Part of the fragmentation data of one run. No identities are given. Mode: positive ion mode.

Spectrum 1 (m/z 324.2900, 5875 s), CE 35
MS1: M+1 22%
msms = {123.0380: 3, 178.0478: 2, 226.1549: 8, 263.2664: 6, 268.2678: 100, 306.3489: 23, 307.3457: 15}

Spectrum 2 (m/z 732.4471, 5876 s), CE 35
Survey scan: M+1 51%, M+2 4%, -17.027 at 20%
msms = {477.2529: 3, 507.2411: 9, 611.2975: 67, 697.0090: 3, 713.6435: 2, 715.2093: 100}

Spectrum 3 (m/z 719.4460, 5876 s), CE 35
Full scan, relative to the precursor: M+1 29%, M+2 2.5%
msms = {266.9874: 8, 288.6907: 7, 317.2977: 6, 335.3728: 10, 349.3032: 19, 358.1519: 23, 367.2268: 23, 391.3112: 14, 406.2247: 8, 407.3138: 15, 437.2303: 10, 439.3013: 7, 447.0129: 6, 493.4231: 40, 533.3664: 6, 575.0777: 22, 575.8380: 24, 577.6883: 15, 588.5823: 13, 592.9180: 17, 605.8192: 12, 618.9005: 21, 619.5849: 23, 626.3944: 15, 631.5490: 15, 635.6574: 9, 641.7656: 15, 645.7949: 12, 656.2864: 13, 659.3909: 6, 669.5984: 11, 672.9086: 8, 683.8414: 9, 700.4670: 8, 701.5970: 100, 702.6707: 7}

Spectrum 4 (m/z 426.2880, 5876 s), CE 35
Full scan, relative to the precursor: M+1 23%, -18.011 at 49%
msms = {146.0954: 2, 168.9344: 3, 173.1917: 11, 175.1392: 13, 185.2218: 6, 194.9808: 5, 216.0173: 13, 219.2211: 6, 228.8210: 9, 245.2446: 3, 253.2639: 4, 263.2571: 5, 264.8323: 10, 270.0974: 8, 296.2154: 5, 307.1639: 5, 331.0764: 14, 334.3448: 9, 338.0760: 5, 354.1289: 13, 356.0033: 2, 357.1729: 6, 367.7899: 16, 370.0254: 12, 372.3765: 9, 377.1402: 5, 378.2068: 11, 382.4182: 6, 390.4058: 33, 391.1989: 17, 395.2265: 17, 406.7344: 3, 408.2071: 100, 409.2353: 12}

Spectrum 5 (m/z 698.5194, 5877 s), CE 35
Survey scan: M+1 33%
msms = {283.3326: 4, 311.2591: 6, 349.0381: 13, 387.2850: 3, 391.3035: 4, 401.6661: 3, 416.2146: 4, 479.1740: 5, 505.4685: 5, 527.5277: 10, 528.4601: 5, 531.4705: 3, 543.3325: 9, 545.3325: 100, 551.5278: 4, 563.3081: 12, 564.5616: 7, 583.0972: 3, 583.9426: 9, 599.2604: 6, 601.4296: 4, 607.5085: 5, 609.6951: 5, 624.8249: 3, 627.3994: 8, 631.2971: 3, 639.7595: 5, 645.3134: 28, 648.8157: 8, 649.5137: 6, 662.5037: 10, 663.3480: 45, 666.3627: 7, 679.6153: 23, 680.6932: 13, 682.3454: 6}

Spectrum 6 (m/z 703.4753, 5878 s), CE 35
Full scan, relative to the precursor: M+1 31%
msms = {316.0684: 3, 317.2505: 33, 335.3373: 51, 351.3057: 5, 352.3469: 3, 353.3149: 26, 373.4407: 21, 374.2485: 2, 391.2845: 39, 392.2298: 5, 409.4017: 39, 410.2567: 4, 431.2471: 2, 463.2003: 3, 503.3376: 5, 533.4890: 3, 545.4753: 53, 546.5547: 7, 547.5120: 4, 563.4595: 3, 567.3287: 4, 568.0404: 4, 574.5597: 3, 577.5339: 3, 588.4306: 2, 589.4385: 53, 590.4147: 12, 602.4048: 2, 603.4778: 100, 604.4639: 32, 605.4016: 3, 619.5207: 6, 667.5279: 6, 684.3464: 8, 685.3484: 58, 686.4276: 10}

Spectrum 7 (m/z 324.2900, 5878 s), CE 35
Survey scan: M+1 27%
msms = {128.0050: 2, 183.9944: 3, 212.0592: 3, 245.1995: 9, 263.1185: 9, 268.2056: 100, 306.2927: 26}

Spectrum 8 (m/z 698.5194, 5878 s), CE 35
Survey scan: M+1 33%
msms = {285.0787: 28, 346.3723: 12, 347.1336: 10, 349.3876: 11, 351.0204: 6, 389.6609: 58, 391.0227: 8, 405.2950: 6, 433.2347: 15, 477.3708: 15, 489.5607: 6, 517.2742: 8, 543.8436: 15, 546.2134: 39, 547.4400: 35, 551.3417: 5, 565.3893: 26, 573.6086: 7, 575.5922: 15, 587.6038: 13, 589.6573: 13, 601.8264: 11, 603.5530: 32, 615.7168: 5, 642.0264: 9, 647.0029: 19, 647.8937: 16, 651.4436: 9, 655.2694: 51, 664.5127: 6, 665.5245: 10, 681.2905: 8, 682.5317: 40, 683.4249: 100}

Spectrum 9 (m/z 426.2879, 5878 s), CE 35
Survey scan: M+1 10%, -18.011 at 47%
msms = {140.8647: 3, 149.0204: 10, 207.0877: 10, 208.9900: 8, 214.9342: 4, 223.0009: 11, 245.7654: 3, 248.1807: 7, 258.9534: 3, 281.2811: 8, 281.9607: 6, 289.9268: 20, 301.1091: 14, 305.3546: 9, 312.2462: 3, 324.2735: 13, 332.1184: 16, 334.1476: 4, 340.3235: 4, 341.2537: 19, 345.3586: 7, 355.3975: 10, 357.1319: 3, 366.2074: 3, 372.8020: 12, 373.4216: 3, 377.3211: 27, 390.2316: 18, 391.0854: 8, 393.0757: 7, 395.1828: 9, 397.1603: 11, 408.2647: 100, 409.2461: 11}

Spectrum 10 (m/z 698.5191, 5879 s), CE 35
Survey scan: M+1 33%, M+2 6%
msms = {277.1580: 10, 280.9275: 4, 315.1610: 4, 411.7844: 3, 524.4449: 8, 545.1484: 100, 545.9236: 18, 547.3956: 17, 557.4360: 13, 563.3358: 11, 565.1450: 5, 581.7177: 9, 598.4655: 10, 599.3317: 15, 607.3713: 12, 617.6204: 11, 631.6603: 18, 638.2129: 7, 645.8281: 33, 655.4614: 13, 663.6391: 13, 666.8099: 8, 667.4587: 16, 680.6097: 33}

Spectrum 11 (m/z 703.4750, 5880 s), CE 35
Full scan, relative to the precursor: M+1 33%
msms = {270.9930: 6, 291.1499: 3, 317.3123: 30, 335.3628: 39, 353.3101: 26, 370.9462: 4, 373.3057: 13, 389.2734: 7, 390.2704: 5, 391.2106: 44, 392.2222: 7, 409.4465: 39, 443.5299: 3, 463.2855: 4, 466.3700: 5, 509.5522: 3, 545.5754: 31, 546.4335: 17, 567.5338: 6, 573.4105: 4, 575.1020: 3, 576.6681: 4, 588.9519: 9, 589.5615: 32, 603.5060: 100, 604.3834: 32, 605.3519: 8, 619.5832: 11, 657.5934: 3, 667.6815: 3, 671.9159: 6, 674.0339: 9, 685.2482: 30, 685.9591: 24, 686.7486: 4, 698.9626: 4}

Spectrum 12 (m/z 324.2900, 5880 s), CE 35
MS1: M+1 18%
msms = {179.1387: 2, 245.2589: 13, 263.1770: 9, 268.1588: 100, 306.2770: 25, 307.3685: 27}

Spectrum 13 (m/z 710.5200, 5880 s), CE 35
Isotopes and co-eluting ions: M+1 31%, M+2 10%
msms = {253.0797: 6, 349.3473: 13, 403.2763: 33, 421.3035: 7, 445.4213: 5, 463.4368: 100, 479.3811: 5, 489.4895: 16, 501.2529: 13, 503.6976: 21, 507.3799: 8, 509.6082: 21, 511.8474: 11, 515.5610: 8, 525.6141: 27, 527.5568: 6, 529.5156: 7, 531.3440: 17, 543.5134: 91, 545.6539: 52, 557.3253: 27, 563.6649: 28, 575.2169: 13, 577.3745: 13, 607.8911: 30, 609.5200: 4, 625.4422: 47, 630.3983: 8, 643.2812: 27, 663.3332: 11, 664.6021: 20, 670.4035: 13, 674.1188: 6, 678.7479: 10, 692.2409: 33, 693.5880: 15}

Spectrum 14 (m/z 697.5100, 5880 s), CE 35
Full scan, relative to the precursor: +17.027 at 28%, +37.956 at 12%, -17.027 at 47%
msms = {273.2621: 17, 361.1631: 31, 367.3224: 48, 389.3338: 37, 413.1636: 28, 441.3826: 21, 450.4357: 40, 464.2932: 16, 487.4603: 15, 544.6594: 41, 546.5505: 43, 550.9476: 14, 563.3813: 31, 591.2690: 28, 599.4987: 23, 612.4141: 20, 620.1679: 24, 623.3447: 44, 626.0655: 14, 627.8724: 22, 630.1779: 20, 637.4736: 15, 638.7858: 35, 639.7057: 14, 644.2745: 59, 647.3682: 22, 651.5878: 27, 653.5326: 43, 661.3864: 28, 662.2687: 31, 665.5180: 52, 666.2840: 86, 669.6116: 52, 679.1343: 100, 680.1288: 86, 680.7697: 31}

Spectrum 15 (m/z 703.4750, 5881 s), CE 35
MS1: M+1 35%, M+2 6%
msms = {317.3241: 23, 333.7175: 3, 335.3576: 65, 336.3911: 3, 351.3984: 5, 353.3760: 37, 373.2823: 12, 373.9235: 3, 374.6624: 4, 390.8380: 11, 391.4664: 34, 409.4649: 52, 463.0752: 5, 490.8948: 5, 503.4366: 10, 525.2218: 3, 545.5132: 45, 546.5417: 10, 562.3138: 4, 563.3063: 6, 567.5544: 5, 589.4326: 53, 590.5630: 8, 597.5519: 4, 602.2462: 6, 603.4782: 100, 604.5959: 31, 617.5634: 5, 619.4547: 4, 621.4881: 4, 643.7043: 5, 667.1304: 3, 667.9113: 4, 671.8709: 5, 685.4434: 73, 686.4214: 8}

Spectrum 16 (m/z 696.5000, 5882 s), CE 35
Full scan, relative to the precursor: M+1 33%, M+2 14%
msms = {272.2956: 77, 398.3740: 25, 561.6286: 100, 609.3624: 23, 643.4166: 13, 665.5148: 47, 678.7681: 46}

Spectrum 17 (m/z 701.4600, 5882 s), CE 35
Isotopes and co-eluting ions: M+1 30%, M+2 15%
msms = {333.4025: 9, 335.2499: 42, 349.2783: 25, 351.3798: 53, 389.3879: 100, 391.4323: 69, 413.4160: 18, 445.4557: 9, 453.4307: 9, 473.5798: 10, 475.4958: 10, 488.4006: 12, 489.3113: 13, 503.3684: 11, 507.4673: 10, 551.9956: 9, 562.6753: 19, 573.5319: 29, 574.5057: 16, 577.5880: 11, 587.6074: 20, 588.9379: 54, 589.5719: 66, 590.5474: 13, 601.5834: 59, 603.3138: 77, 604.4224: 23, 614.3809: 10, 615.8427: 10, 630.5567: 11, 645.6094: 9, 660.4413: 9, 682.5225: 26, 683.5480: 73, 684.3362: 27, 686.4688: 37}

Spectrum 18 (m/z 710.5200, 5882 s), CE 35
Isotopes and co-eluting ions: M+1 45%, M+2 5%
msms = {274.9229: 7, 351.1414: 26, 380.1205: 6, 430.9906: 21, 447.6996: 7, 451.4838: 11, 459.5123: 6, 463.2931: 38, 468.8528: 9, 469.5580: 7, 503.3670: 15, 516.4481: 8, 519.4341: 13, 523.7172: 11, 529.6407: 7, 531.3497: 12, 543.4385: 100, 545.5769: 30, 557.4884: 7, 559.2380: 7, 561.5377: 17, 565.2415: 7, 567.6343: 14, 577.6407: 8, 607.5781: 17, 625.5945: 30, 640.4471: 9, 641.5479: 5, 643.5798: 55, 660.5404: 12, 661.4493: 20, 665.4370: 17, 666.3754: 7, 675.3959: 20, 678.9288: 14, 692.2197: 15}

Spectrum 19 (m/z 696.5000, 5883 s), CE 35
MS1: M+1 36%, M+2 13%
msms = {272.2235: 3, 295.2669: 3, 334.3690: 7, 350.8837: 3, 367.2516: 5, 369.3738: 6, 379.1633: 4, 396.0107: 4, 415.3443: 2, 429.2456: 4, 452.2125: 4, 457.1849: 4, 461.1629: 6, 463.1968: 15, 471.8419: 3, 523.4990: 6, 529.6522: 5, 543.4174: 26, 545.4787: 35, 560.3759: 3, 561.3494: 7, 566.7938: 4, 599.0061: 18, 608.5503: 8, 626.1142: 11, 628.2446: 6, 629.5560: 8, 643.4370: 23, 654.9702: 4, 660.6423: 7, 661.7041: 3, 664.4807: 100, 665.4257: 80, 677.7590: 21, 678.6873: 7, 679.7215: 3}

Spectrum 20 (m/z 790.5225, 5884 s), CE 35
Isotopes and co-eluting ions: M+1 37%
msms = {531.1271: 7, 531.7377: 7, 613.5179: 11, 614.5420: 6, 631.5839: 20, 632.4360: 23, 654.4697: 66, 655.3788: 6, 672.2997: 40, 736.6061: 13, 754.3466: 88, 771.7949: 15, 772.4249: 100}

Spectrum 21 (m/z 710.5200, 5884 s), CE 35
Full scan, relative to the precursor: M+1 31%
msms = {269.2660: 18, 275.2765: 18, 289.1952: 8, 351.1409: 12, 367.1727: 8, 405.3536: 9, 409.4083: 6, 416.4147: 6, 435.0033: 7, 447.4952: 11, 457.3093: 10, 463.3755: 38, 477.4927: 7, 489.5507: 11, 503.4706: 7, 525.4484: 16, 527.5259: 18, 529.4476: 14, 543.5544: 100, 545.4741: 73, 549.4999: 14, 559.2508: 15, 561.2847: 10, 590.3668: 6, 597.9592: 9, 608.1584: 11, 612.5350: 8, 624.6723: 10, 625.5703: 38, 643.2984: 51, 657.5629: 6, 661.2482: 9, 664.3386: 26, 665.2913: 16, 675.7109: 7, 692.4377: 22}

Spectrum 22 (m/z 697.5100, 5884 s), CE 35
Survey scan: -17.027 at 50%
msms = {279.1996: 17, 317.3898: 22, 385.2433: 11, 431.2866: 18, 463.6587: 13, 469.7106: 8, 479.3176: 13, 496.6531: 8, 511.4009: 13, 536.5718: 12, 541.2777: 12, 542.0751: 12, 544.6333: 8, 565.4266: 9, 567.2148: 9, 569.4604: 14, 570.1270: 8, 583.4803: 16, 585.2222: 12, 597.0876: 12, 597.8969: 20, 599.8349: 52, 609.3089: 13, 610.2569: 11, 612.2818: 20, 625.5015: 15, 626.5720: 21, 630.5999: 8, 642.3378: 17, 643.9968: 23, 662.4029: 15, 664.9847: 11, 665.5875: 9, 666.3560: 65, 679.4860: 100, 680.6102: 17}

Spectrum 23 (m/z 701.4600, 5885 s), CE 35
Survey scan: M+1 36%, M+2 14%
msms = {229.1529: 12, 277.3401: 11, 333.3566: 58, 335.3249: 51, 351.2591: 12, 389.4464: 80, 391.3316: 76, 407.2795: 16, 424.5161: 6, 468.2767: 6, 545.6801: 18, 547.6993: 7, 548.6620: 8, 561.5470: 7, 565.4049: 15, 571.3115: 7, 573.5710: 9, 575.5986: 25, 585.2735: 9, 587.6047: 65, 588.5056: 12, 589.4761: 66, 601.5502: 77, 602.8524: 37, 603.5735: 100, 611.6718: 8, 613.2071: 8, 619.6572: 15, 632.4943: 8, 634.1572: 9, 641.9117: 7, 660.0942: 29, 665.1790: 8, 674.7562: 8, 683.4243: 77, 684.2748: 13}

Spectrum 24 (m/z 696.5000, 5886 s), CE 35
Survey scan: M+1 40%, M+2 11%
msms = {271.1218: 6, 325.3444: 4, 353.3662: 3, 371.1887: 4, 396.4081: 3, 408.6647: 4, 438.2067: 5, 448.4818: 3, 449.3218: 20, 459.9381: 3, 461.3633: 4, 463.3042: 3, 469.4442: 4, 477.5771: 4, 503.8300: 3, 508.4373: 3, 529.4266: 6, 537.4086: 4, 543.3051: 8, 545.3099: 19, 553.7675: 5, 561.4523: 6, 585.3044: 5, 608.3625: 9, 609.3511: 9, 625.3465: 9, 629.7063: 4, 642.2515: 4, 643.3374: 19, 650.3467: 8, 660.7411: 4, 661.4157: 5, 664.3780: 76, 665.4449: 100, 678.0485: 11, 679.4240: 7}

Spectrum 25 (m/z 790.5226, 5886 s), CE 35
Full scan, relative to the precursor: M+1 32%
msms = {491.2885: 4, 531.5833: 4, 551.3486: 2, 613.4688: 6, 614.3889: 10, 631.5035: 11, 632.4070: 20, 649.5464: 2, 654.5022: 55, 655.3592: 4, 672.4047: 29, 711.1801: 2, 736.4859: 13, 754.4767: 74, 772.3448: 100, 773.3770: 3}

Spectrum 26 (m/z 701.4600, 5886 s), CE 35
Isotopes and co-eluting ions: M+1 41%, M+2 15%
msms = {318.7057: 9, 333.3239: 19, 335.2245: 33, 349.3128: 10, 351.1676: 21, 352.1437: 15, 367.3588: 7, 370.8376: 8, 373.4379: 7, 389.3126: 63, 391.2448: 100, 425.2979: 8, 473.3790: 9, 475.4792: 10, 489.5114: 18, 503.4416: 24, 529.7574: 14, 561.5313: 10, 573.6129: 21, 583.4531: 12, 587.6142: 49, 588.9713: 8, 589.5847: 32, 595.4341: 15, 601.5922: 80, 603.4055: 97, 604.6813: 19, 619.4993: 17, 624.8458: 13, 652.4088: 13, 656.5166: 8, 657.6829: 7, 670.1385: 19, 682.4611: 28, 683.4285: 100, 684.5355: 21}

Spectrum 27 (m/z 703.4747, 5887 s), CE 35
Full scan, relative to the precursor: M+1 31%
msms = {317.2346: 34, 318.3727: 7, 319.2944: 3, 335.3113: 41, 351.3395: 6, 352.7819: 5, 353.4307: 23, 354.3475: 9, 370.7347: 4, 373.3760: 35, 391.4159: 40, 392.2946: 10, 409.3510: 65, 410.1510: 6, 411.1776: 7, 431.2731: 7, 481.6816: 6, 527.0780: 4, 533.6619: 4, 545.4736: 48, 546.4915: 20, 565.0406: 5, 566.6384: 8, 568.2967: 4, 589.5458: 41, 590.4182: 21, 591.3788: 4, 603.5259: 100, 604.5173: 45, 605.6992: 21, 619.4747: 7, 633.5963: 4, 668.4382: 3, 685.6750: 30, 686.5497: 23, 687.4820: 7}

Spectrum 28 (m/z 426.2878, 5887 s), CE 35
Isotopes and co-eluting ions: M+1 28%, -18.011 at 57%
msms = {119.9161: 5, 148.9027: 9, 159.1289: 9, 170.8982: 4, 180.9859: 5, 188.7962: 9, 211.2125: 5, 215.0701: 23, 222.0167: 3, 243.2577: 7, 257.1976: 10, 265.1679: 5, 270.7248: 3, 273.1621: 11, 303.1114: 9, 305.2383: 4, 315.1069: 6, 322.0832: 8, 327.3544: 5, 337.1153: 5, 339.0042: 15, 342.3154: 11, 356.1808: 5, 367.2308: 23, 368.2797: 8, 370.0523: 3, 378.3710: 9, 379.2095: 4, 380.4353: 9, 385.3055: 3, 390.6906: 10, 391.3857: 26, 395.2298: 10, 399.2961: 9, 408.2314: 100, 409.2896: 23}

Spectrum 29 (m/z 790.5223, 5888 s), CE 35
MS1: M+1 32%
msms = {491.3220: 7, 531.5315: 9, 551.2461: 3, 613.5425: 12, 614.4306: 12, 631.2553: 12, 632.2543: 22, 649.3434: 3, 654.4406: 72, 655.3148: 3, 672.3499: 37, 736.4443: 13, 754.3042: 81, 755.0288: 2, 759.2399: 3, 772.3281: 100, 773.2701: 3}

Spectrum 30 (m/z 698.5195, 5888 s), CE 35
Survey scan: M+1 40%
msms = {271.1623: 23, 345.3477: 17, 349.0959: 79, 427.9795: 15, 460.2925: 25, 481.5308: 21, 505.3062: 53, 527.2803: 61, 546.5184: 98, 551.4892: 12, 559.5063: 23, 571.7798: 24, 585.7245: 31, 587.0509: 21, 599.3144: 32, 613.5851: 33, 629.3151: 79, 646.3253: 53, 653.7427: 78, 668.7594: 11, 681.5692: 100, 683.3372: 16}

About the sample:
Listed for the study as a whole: food metagenome, blank sample
Instrument: LTQ-FT (Thermo Fisher Scientific)
This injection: organism: food metagenome; food: Tofu
Dataset: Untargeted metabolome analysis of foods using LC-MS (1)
